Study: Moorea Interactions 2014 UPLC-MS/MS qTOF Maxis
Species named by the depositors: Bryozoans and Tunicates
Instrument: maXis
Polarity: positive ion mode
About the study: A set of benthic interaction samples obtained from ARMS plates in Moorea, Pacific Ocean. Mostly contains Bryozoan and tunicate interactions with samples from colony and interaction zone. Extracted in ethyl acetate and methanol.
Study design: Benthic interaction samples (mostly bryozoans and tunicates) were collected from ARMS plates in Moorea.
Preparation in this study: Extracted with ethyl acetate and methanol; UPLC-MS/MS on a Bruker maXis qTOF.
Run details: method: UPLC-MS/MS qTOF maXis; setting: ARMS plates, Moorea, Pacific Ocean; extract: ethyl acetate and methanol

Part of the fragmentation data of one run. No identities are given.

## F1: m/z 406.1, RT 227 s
[
113.3, 8
133.1, 18
144.6, 10
291.8, 7
300.1, 7
317.8, 7
329.8, 7
330.6, 7
342.9, 7
362.0, 8
368.3, 8
403.6, 7
404.2, 8
406.1, 100
]

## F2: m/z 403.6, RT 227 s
[
133.1, 88
155.0, 100
166.1, 88
177.1, 98
188.1, 100
199.1, 84
218.2, 71
230.9, 69
266.9, 84
327.3, 84
329.8, 82
336.8, 88
346.8, 73
367.8, 71
]

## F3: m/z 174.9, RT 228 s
[
45.3, 47
88.7, 44
97.0, 46
97.9, 54
106.9, 52
107.0, 50
124.9, 65
134.9, 55
138.9, 45
139.9, 48
146.9, 47
156.9, 89
164.9, 61
174.9, 100
]

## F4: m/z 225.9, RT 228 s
[
94.0, 20
102.7, 22
104.9, 39
120.9, 28
120.9, 100
122.9, 21
130.0, 37
134.9, 25
138.9, 26
141.0, 25
148.9, 23
166.9, 32
174.9, 38
200.9, 43
]

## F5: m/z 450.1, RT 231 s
[
133.1, 23
144.0, 27
156.0, 24
188.1, 30
219.1, 25
255.5, 25
324.9, 23
342.6, 22
385.9, 28
394.3, 23
406.8, 28
415.8, 25
447.1, 27
450.1, 100
]

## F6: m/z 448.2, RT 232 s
[
102.0, 100
127.7, 61
132.9, 50
189.0, 52
258.5, 59
304.3, 63
323.2, 58
333.4, 65
359.2, 44
362.2, 54
385.7, 43
386.8, 56
439.2, 49
446.2, 50
]

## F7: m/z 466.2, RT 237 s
[
107.1, 49
158.0, 63
166.9, 50
209.1, 43
224.1, 50
225.1, 44
227.1, 72
261.4, 43
284.2, 100
295.1, 43
337.2, 43
338.2, 48
374.8, 45
412.2, 43
]

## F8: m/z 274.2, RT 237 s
[
53.8, 56
102.1, 62
139.0, 52
175.0, 55
177.0, 48
182.9, 52
186.9, 52
194.9, 49
198.9, 73
216.9, 100
217.9, 52
229.0, 61
230.9, 63
233.8, 52
]

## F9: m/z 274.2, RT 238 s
[
56.4, 37
102.1, 41
142.5, 47
152.9, 41
164.9, 37
171.0, 59
172.5, 46
177.0, 45
198.9, 84
202.9, 40
206.0, 38
216.9, 100
234.9, 64
235.9, 66
]

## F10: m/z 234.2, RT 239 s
[
67.3, 62
120.9, 100
133.0, 55
146.9, 52
149.0, 52
155.9, 49
162.4, 51
173.9, 49
174.9, 49
187.1, 64
188.4, 63
215.2, 48
216.9, 49
218.9, 62
]

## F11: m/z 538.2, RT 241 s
[
136.1, 67
144.0, 62
193.0, 56
325.1, 57
355.1, 57
376.8, 62
415.7, 57
443.0, 66
455.5, 59
464.8, 81
480.4, 58
498.4, 58
498.4, 59
538.2, 100
]

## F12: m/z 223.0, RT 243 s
[
58.4, 35
98.3, 37
107.0, 35
131.0, 32
134.9, 42
138.9, 100
140.9, 40
152.9, 91
156.9, 56
160.9, 33
174.9, 51
175.9, 51
177.0, 39
184.9, 32
]

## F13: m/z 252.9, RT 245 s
[
101.8, 27
159.0, 45
196.9, 28
198.9, 100
199.1, 35
199.9, 39
208.9, 39
214.9, 37
216.9, 52
217.9, 34
218.9, 35
234.9, 98
239.9, 33
252.9, 29
]

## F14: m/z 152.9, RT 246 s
[
83.1, 36
116.9, 63
117.9, 11
130.0, 35
130.9, 50
134.9, 100
146.7, 4
152.9, 47
]

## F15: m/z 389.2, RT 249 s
[
104.0, 29
144.0, 30
149.0, 46
184.0, 33
189.0, 26
195.4, 35
223.8, 25
234.1, 30
245.5, 37
252.6, 42
276.8, 35
336.0, 30
346.8, 26
389.2, 100
]

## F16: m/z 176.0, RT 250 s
[
55.0, 40
60.6, 35
86.3, 54
100.9, 44
125.9, 51
134.9, 36
138.9, 100
140.9, 31
152.9, 37
156.9, 39
157.9, 27
158.9, 43
170.9, 37
176.1, 34
]

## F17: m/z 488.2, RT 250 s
[
147.0, 32
249.1, 32
271.9, 36
302.0, 38
332.8, 31
337.8, 47
379.7, 34
381.8, 46
394.8, 36
410.8, 33
416.3, 33
433.7, 32
446.8, 35
488.2, 100
]

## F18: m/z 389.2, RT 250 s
[
53.3, 22
92.8, 28
149.0, 30
177.0, 21
203.9, 22
256.8, 20
271.0, 19
293.8, 26
298.3, 25
306.4, 31
317.0, 20
325.8, 24
387.2, 23
389.2, 100
]

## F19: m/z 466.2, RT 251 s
[
135.7, 76
196.0, 52
209.1, 90
211.7, 64
213.1, 52
295.2, 69
296.2, 48
303.3, 60
320.2, 75
337.2, 100
341.2, 49
352.8, 50
410.7, 49
412.2, 75
]

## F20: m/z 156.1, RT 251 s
[
51.8, 21
82.6, 26
85.4, 32
88.9, 37
115.9, 45
116.9, 72
117.9, 39
134.0, 100
134.9, 64
137.9, 32
138.9, 22
142.9, 51
144.5, 28
152.9, 32
]

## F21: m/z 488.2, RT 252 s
[
95.0, 23
121.2, 25
267.9, 25
269.1, 32
305.0, 23
339.3, 28
367.6, 28
394.7, 28
395.8, 33
410.8, 34
447.8, 25
463.7, 29
479.4, 33
488.2, 100
]

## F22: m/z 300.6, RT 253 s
[
93.1, 83
118.1, 85
161.6, 85
185.6, 82
188.5, 93
207.6, 83
209.6, 92
211.0, 82
214.9, 77
216.6, 100
233.9, 85
234.9, 90
281.8, 83
284.2, 83
]

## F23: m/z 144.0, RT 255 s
[
60.0, 9
78.7, 72
80.9, 53
103.9, 54
134.9, 100
140.0, 86
]

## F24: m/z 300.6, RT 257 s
[
128.4, 46
137.4, 50
167.8, 50
210.6, 59
216.9, 46
234.6, 48
234.9, 61
243.6, 47
244.1, 54
251.8, 53
252.6, 100
257.2, 62
270.6, 52
291.9, 58
]

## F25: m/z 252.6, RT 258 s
[
89.0, 44
111.1, 50
114.8, 48
131.0, 45
141.5, 46
151.0, 64
194.9, 49
198.9, 41
200.9, 47
216.9, 75
234.9, 73
235.9, 100
236.9, 50
252.4, 51
]

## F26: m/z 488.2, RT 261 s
[
316.8, 15
341.4, 14
343.8, 14
350.9, 17
351.4, 14
351.8, 13
351.8, 14
359.8, 13
364.9, 15
383.9, 15
393.8, 14
398.8, 14
410.3, 16
488.2, 100
]

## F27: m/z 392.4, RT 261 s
[
112.9, 42
149.0, 45
184.0, 40
195.4, 100
195.9, 46
197.9, 38
227.1, 44
244.9, 44
246.4, 42
256.9, 41
284.8, 53
312.5, 42
368.8, 67
375.9, 45
]

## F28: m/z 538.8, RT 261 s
[
69.3, 48
108.1, 47
180.2, 38
293.5, 41
302.4, 42
312.4, 45
339.4, 100
377.2, 42
386.4, 55
390.7, 45
395.4, 47
408.8, 39
464.8, 57
504.2, 39
]

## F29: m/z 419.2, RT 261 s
[
233.8, 84
239.0, 100
268.0, 89
274.0, 76
290.9, 90
309.0, 92
316.3, 94
320.3, 86
330.8, 86
341.5, 87
364.8, 79
380.8, 79
381.3, 78
417.2, 83
]

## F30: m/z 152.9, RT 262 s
[
51.3, 32
53.6, 54
111.0, 58
116.9, 40
118.5, 26
134.9, 100
135.5, 12
136.9, 43
143.0, 43
152.9, 36
]

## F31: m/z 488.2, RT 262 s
[
168.4, 25
194.9, 23
265.0, 23
313.5, 19
361.5, 19
374.7, 21
388.8, 21
394.7, 20
410.7, 27
429.8, 22
455.2, 20
470.2, 25
478.1, 20
488.2, 100
]

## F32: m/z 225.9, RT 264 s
[
105.0, 42
113.0, 43
115.0, 42
120.9, 39
122.9, 36
124.9, 36
138.9, 58
156.9, 78
167.9, 39
172.4, 38
174.9, 100
184.9, 98
193.1, 39
203.9, 42
]

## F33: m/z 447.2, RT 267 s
[
211.1, 10
227.1, 14
249.4, 10
253.3, 12
284.1, 10
293.8, 13
337.8, 9
347.3, 10
368.8, 10
368.9, 10
370.8, 10
375.7, 11
382.1, 11
447.2, 100
]

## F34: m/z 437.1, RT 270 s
[
199.1, 50
232.9, 42
285.2, 42
297.7, 50
299.0, 43
325.9, 44
339.3, 54
348.5, 41
378.8, 41
381.1, 54
397.8, 40
401.1, 40
437.1, 100
437.2, 48
]

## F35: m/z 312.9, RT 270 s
[
110.1, 35
135.0, 33
162.9, 30
242.9, 44
250.9, 33
271.1, 41
276.8, 100
279.1, 28
289.0, 30
290.6, 40
294.9, 42
296.9, 32
301.8, 34
313.1, 68
]

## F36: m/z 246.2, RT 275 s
[
86.3, 38
102.1, 44
104.1, 38
106.1, 43
113.0, 35
122.1, 36
174.9, 40
176.9, 35
191.9, 48
200.9, 44
210.8, 40
228.2, 38
239.9, 41
246.2, 100
]

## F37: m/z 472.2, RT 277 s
[
127.6, 48
141.0, 100
170.1, 45
185.0, 70
186.1, 48
230.0, 55
262.7, 39
319.3, 40
362.3, 44
367.3, 40
382.1, 51
412.2, 40
427.8, 40
428.2, 44
]

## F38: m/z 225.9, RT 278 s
[
49.0, 39
51.1, 38
91.8, 40
101.9, 36
117.0, 37
127.0, 38
131.0, 43
138.9, 79
144.5, 34
156.9, 39
167.0, 35
174.9, 45
184.9, 100
204.4, 44
]

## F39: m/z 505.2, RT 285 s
[
110.1, 8
127.0, 8
129.1, 7
263.0, 8
288.9, 7
370.8, 7
385.8, 8
410.7, 8
412.8, 8
445.7, 7
449.4, 6
459.3, 6
460.7, 7
505.2, 100
]

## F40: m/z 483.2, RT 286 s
[
151.7, 23
175.1, 26
193.1, 23
242.2, 22
260.0, 21
266.1, 24
302.8, 21
319.2, 24
337.2, 39
338.2, 21
355.2, 22
370.7, 25
386.8, 23
412.2, 100
]

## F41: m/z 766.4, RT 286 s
[
88.5, 28
116.8, 27
119.6, 30
144.8, 23
184.0, 100
185.0, 30
241.4, 24
261.0, 23
313.1, 22
472.1, 22
543.7, 33
589.1, 23
607.7, 30
703.8, 23
]

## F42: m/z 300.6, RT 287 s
[
66.1, 26
221.6, 27
230.6, 26
230.9, 38
231.1, 26
233.6, 29
234.6, 39
235.1, 31
243.6, 100
244.1, 43
249.4, 26
252.6, 39
261.6, 29
284.2, 33
]

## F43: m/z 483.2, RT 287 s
[
128.1, 40
157.1, 37
196.1, 41
274.5, 39
319.2, 100
337.2, 91
338.2, 43
340.3, 41
358.2, 47
392.7, 38
412.2, 70
413.2, 48
414.2, 65
430.2, 45
]

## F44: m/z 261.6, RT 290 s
[
163.5, 42
182.6, 42
200.5, 43
200.9, 61
204.6, 55
206.6, 43
210.6, 54
213.6, 50
215.6, 44
221.6, 100
222.6, 46
230.6, 83
244.1, 83
252.6, 68
]

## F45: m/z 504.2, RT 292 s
[
112.8, 15
164.0, 13
274.2, 17
293.0, 14
321.9, 17
359.8, 14
389.0, 13
391.2, 31
416.1, 17
469.1, 14
470.1, 13
488.2, 17
504.1, 100
504.3, 13
]

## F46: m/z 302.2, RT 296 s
[
171.6, 46
194.9, 38
203.9, 45
212.9, 47
224.1, 50
224.8, 52
230.9, 62
238.8, 41
240.2, 40
243.4, 41
259.2, 40
272.0, 41
284.2, 89
302.2, 100
]

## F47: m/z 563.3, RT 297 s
[
133.1, 25
261.1, 30
263.0, 27
293.6, 37
329.1, 22
334.8, 44
357.8, 38
372.8, 27
432.8, 24
471.7, 22
502.2, 22
519.9, 22
563.3, 100
563.3, 25
]

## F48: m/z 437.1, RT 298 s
[
239.6, 20
283.9, 19
305.8, 22
314.1, 24
316.9, 18
316.9, 25
320.8, 20
340.8, 18
341.0, 18
373.3, 16
382.9, 16
397.3, 31
437.1, 100
437.2, 22
]

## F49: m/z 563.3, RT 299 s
[
318.6, 15
340.8, 27
352.5, 17
356.8, 17
361.5, 14
385.8, 19
387.3, 19
389.8, 15
399.1, 21
407.3, 18
427.8, 18
435.2, 16
536.7, 14
563.3, 100
]

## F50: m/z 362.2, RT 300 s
[
132.1, 52
134.9, 58
167.3, 54
190.6, 46
258.3, 48
276.9, 46
288.9, 48
290.1, 47
290.4, 50
290.9, 57
298.8, 50
300.2, 100
310.8, 47
362.3, 100
]

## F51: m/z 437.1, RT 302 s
[
135.2, 23
158.0, 20
205.1, 26
286.7, 21
295.8, 20
306.9, 30
316.8, 23
332.8, 24
338.0, 21
349.8, 24
378.8, 27
401.6, 24
437.1, 100
437.2, 47
]

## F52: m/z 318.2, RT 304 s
[
81.3, 14
102.1, 13
105.5, 14
137.0, 16
213.9, 15
230.9, 16
232.9, 15
233.9, 18
252.9, 13
255.5, 15
256.2, 100
257.2, 30
296.8, 15
318.2, 24
]

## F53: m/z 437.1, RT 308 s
[
100.1, 19
114.0, 28
143.0, 21
170.0, 24
226.0, 22
236.9, 21
280.9, 23
303.1, 21
328.3, 20
345.9, 24
378.8, 23
378.8, 21
437.1, 100
437.3, 22
]

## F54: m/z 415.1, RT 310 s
[
118.3, 33
119.1, 100
119.1, 39
120.1, 30
124.0, 31
158.0, 29
162.1, 37
208.4, 29
230.2, 35
284.8, 32
289.4, 32
291.3, 39
347.8, 35
370.8, 31
]

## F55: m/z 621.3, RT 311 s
[
73.5, 25
135.0, 34
194.1, 28
465.7, 42
489.4, 38
511.8, 35
526.7, 28
532.0, 27
551.4, 26
594.8, 31
605.6, 30
621.2, 28
621.3, 100
621.4, 29
]

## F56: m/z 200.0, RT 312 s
[
51.2, 30
61.7, 25
101.5, 22
120.9, 59
122.9, 41
132.2, 23
138.9, 42
140.9, 37
154.9, 22
156.9, 100
158.9, 25
161.3, 23
174.9, 69
176.9, 55
]

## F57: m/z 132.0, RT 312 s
[
69.7, 61
97.9, 100
106.9, 55
124.9, 62
]

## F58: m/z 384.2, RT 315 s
[
119.1, 28
124.0, 29
131.0, 30
147.1, 29
149.0, 40
184.9, 29
200.8, 27
228.9, 27
239.9, 36
296.1, 27
333.1, 30
360.8, 32
362.8, 37
384.2, 100
]

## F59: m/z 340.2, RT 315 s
[
88.5, 11
101.6, 12
123.0, 12
171.0, 15
181.0, 15
187.8, 12
207.1, 15
240.2, 19
251.9, 12
267.9, 15
281.3, 15
296.2, 13
298.9, 11
340.2, 100
]

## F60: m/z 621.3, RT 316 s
[
115.0, 14
312.9, 13
371.1, 16
385.8, 12
394.8, 15
399.3, 14
412.5, 12
412.7, 14
485.5, 13
514.7, 12
563.1, 13
601.1, 17
621.3, 100
621.4, 18
]

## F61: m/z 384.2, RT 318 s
[
111.1, 4
114.7, 4
128.0, 4
143.0, 4
171.0, 5
185.6, 6
207.0, 5
300.8, 4
310.8, 5
312.3, 4
332.8, 6
340.2, 4
358.1, 4
384.2, 100
]

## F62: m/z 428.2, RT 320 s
[
135.1, 11
141.1, 12
166.9, 12
247.0, 13
282.9, 14
302.3, 12
309.1, 13
329.3, 15
335.3, 15
347.8, 11
368.8, 12
373.8, 12
428.2, 100
428.3, 11
]

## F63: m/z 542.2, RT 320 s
[
125.0, 30
184.0, 91
304.2, 33
329.4, 30
348.4, 27
348.8, 36
356.8, 27
367.9, 27
386.4, 28
389.8, 35
395.4, 100
407.3, 28
430.8, 31
444.3, 34
]

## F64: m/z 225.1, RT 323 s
[
96.9, 34
98.0, 30
123.9, 28
138.9, 34
145.1, 39
149.0, 31
156.9, 100
157.0, 29
158.1, 39
165.9, 33
174.9, 36
175.0, 36
184.9, 39
200.9, 47
]

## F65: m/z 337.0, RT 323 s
[
46.6, 61
123.1, 44
192.9, 53
200.9, 47
203.9, 57
212.3, 47
223.0, 45
224.1, 73
253.9, 71
276.8, 69
286.8, 100
294.8, 46
298.8, 47
315.9, 59
]

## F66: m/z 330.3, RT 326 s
[
82.2, 54
106.8, 45
121.0, 59
137.0, 45
141.0, 53
147.1, 81
154.9, 59
159.0, 46
176.1, 42
216.9, 55
223.0, 52
255.9, 47
308.9, 44
330.3, 100
]

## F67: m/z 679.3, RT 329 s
[
115.0, 44
184.0, 47
373.0, 39
392.1, 34
393.8, 34
413.8, 35
437.1, 100
481.7, 34
493.7, 44
551.7, 40
564.7, 37
600.1, 35
679.3, 82
679.3, 57
]

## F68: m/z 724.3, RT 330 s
[
70.3, 9
250.0, 9
275.1, 10
310.2, 9
344.4, 10
424.7, 11
437.1, 100
438.1, 31
439.1, 12
502.2, 10
539.1, 11
612.7, 9
657.1, 10
724.3, 9
]

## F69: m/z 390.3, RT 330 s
[
107.1, 40
172.6, 32
235.9, 23
252.9, 29
284.2, 22
285.2, 26
299.1, 23
329.1, 23
336.1, 27
350.8, 29
352.8, 23
356.2, 25
388.2, 25
390.3, 100
]

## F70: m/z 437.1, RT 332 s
[
173.6, 5
177.0, 6
194.1, 5
223.0, 5
252.1, 7
261.0, 6
261.1, 5
303.1, 15
328.2, 5
342.3, 5
345.4, 6
356.0, 8
375.2, 7
437.1, 100
]

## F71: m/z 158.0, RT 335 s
[
68.8, 28
97.9, 100
106.9, 43
116.9, 37
117.0, 36
124.9, 47
133.9, 51
134.5, 56
134.9, 40
135.9, 52
]

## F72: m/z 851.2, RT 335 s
[
151.0, 16
167.0, 11
264.9, 12
328.0, 11
412.0, 11
437.1, 100
438.1, 58
438.1, 19
438.7, 11
507.0, 13
638.6, 14
659.1, 16
694.8, 16
715.6, 12
]

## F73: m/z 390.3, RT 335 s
[
104.1, 45
119.0, 62
123.8, 44
132.1, 45
133.0, 61
149.0, 51
150.0, 44
243.8, 59
284.3, 52
285.4, 47
295.8, 76
328.3, 100
329.2, 80
390.3, 92
]

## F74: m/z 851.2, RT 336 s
[
104.1, 28
175.0, 23
323.1, 26
325.5, 21
360.8, 25
377.7, 30
396.7, 33
398.1, 22
437.1, 100
438.1, 35
550.9, 32
663.1, 31
711.5, 23
790.9, 24
]

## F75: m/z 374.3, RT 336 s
[
102.1, 35
135.0, 39
136.9, 35
138.0, 39
151.0, 47
292.5, 34
297.7, 41
309.8, 38
312.3, 100
313.2, 35
336.8, 41
340.1, 41
371.6, 32
374.3, 86
]

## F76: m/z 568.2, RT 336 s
[
67.6, 20
131.0, 23
146.9, 20
171.8, 23
181.6, 24
182.0, 29
184.0, 100
224.1, 20
292.1, 28
330.8, 29
358.0, 22
407.3, 24
414.3, 23
424.7, 22
]

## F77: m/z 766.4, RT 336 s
[
63.6, 29
134.9, 29
156.8, 28
184.0, 100
233.1, 30
376.0, 31
436.9, 36
437.1, 45
437.5, 36
439.1, 31
477.2, 31
580.4, 31
592.6, 29
766.4, 28
]

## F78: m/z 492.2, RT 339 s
[
61.5, 12
87.5, 12
104.1, 12
116.6, 11
169.1, 13
184.0, 100
201.3, 14
252.1, 12
256.2, 12
268.2, 16
293.1, 17
332.2, 12
343.3, 13
356.8, 12
]

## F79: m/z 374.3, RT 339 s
[
146.1, 25
157.1, 23
231.9, 21
248.9, 24
277.1, 25
280.9, 33
300.3, 25
300.8, 21
309.9, 24
312.3, 49
313.2, 27
314.3, 29
354.8, 21
374.3, 100
]

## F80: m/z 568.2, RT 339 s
[
67.9, 21
129.1, 19
133.1, 23
147.0, 26
184.0, 100
276.8, 22
353.0, 21
391.8, 20
437.1, 42
465.2, 19
495.9, 20
507.1, 20
522.3, 26
550.6, 33
]

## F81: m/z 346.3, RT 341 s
[
102.1, 10
135.6, 12
146.1, 11
154.9, 11
167.0, 10
183.0, 10
258.9, 14
269.8, 15
284.2, 100
285.2, 19
293.1, 12
328.2, 12
346.0, 11
346.3, 31
]

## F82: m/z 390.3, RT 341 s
[
132.1, 39
132.5, 40
146.8, 36
178.1, 44
250.5, 42
252.9, 38
279.1, 35
284.2, 52
324.0, 41
328.2, 100
341.1, 34
352.8, 41
362.0, 40
390.3, 57
]

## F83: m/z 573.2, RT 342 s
[
134.1, 19
142.9, 76
184.0, 26
222.0, 24
252.1, 26
362.1, 24
363.1, 21
366.0, 20
392.8, 21
441.1, 23
479.8, 29
500.1, 23
571.2, 26
573.2, 100
]

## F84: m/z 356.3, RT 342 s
[
102.1, 24
106.1, 21
113.0, 23
121.1, 25
154.2, 28
183.9, 23
231.9, 23
258.2, 24
267.1, 25
273.4, 20
291.8, 24
316.3, 27
341.2, 27
356.3, 100
]

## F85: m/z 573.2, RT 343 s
[
104.1, 17
142.9, 36
160.1, 17
237.1, 17
259.1, 18
274.8, 16
339.8, 19
387.2, 16
390.8, 21
409.9, 15
426.7, 19
434.8, 15
438.1, 19
573.2, 100
]

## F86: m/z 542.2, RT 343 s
[
103.2, 11
104.1, 10
109.1, 10
118.1, 11
125.0, 12
146.9, 9
184.0, 100
185.0, 22
304.0, 11
339.4, 9
368.4, 10
395.5, 9
442.9, 10
507.4, 9
]

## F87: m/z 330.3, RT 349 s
[
102.1, 47
106.1, 38
119.1, 55
127.2, 38
136.9, 48
140.9, 39
190.9, 49
249.9, 55
254.1, 49
269.9, 53
285.2, 52
299.8, 41
313.3, 42
330.3, 100
]

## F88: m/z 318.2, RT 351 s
[
52.4, 9
106.1, 18
118.1, 24
143.1, 10
186.9, 10
201.9, 9
216.0, 9
219.0, 9
239.8, 9
270.2, 100
271.2, 14
272.2, 8
298.2, 11
316.2, 20
]

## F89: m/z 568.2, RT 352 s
[
77.6, 19
104.1, 49
116.7, 16
146.9, 24
184.0, 100
185.0, 29
325.1, 16
352.2, 16
383.8, 20
384.2, 16
405.8, 19
456.7, 18
509.3, 18
528.0, 17
]

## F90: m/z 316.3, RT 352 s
[
106.1, 57
143.1, 15
156.0, 16
160.0, 18
170.9, 16
171.1, 16
219.0, 20
249.8, 26
260.9, 19
264.4, 27
270.2, 100
280.2, 15
298.3, 28
316.3, 87
]

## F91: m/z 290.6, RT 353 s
[
79.6, 69
81.0, 57
104.1, 57
138.5, 57
151.0, 54
154.7, 56
157.5, 100
166.5, 61
173.5, 61
192.9, 87
210.9, 80
223.9, 66
246.9, 62
288.2, 55
]
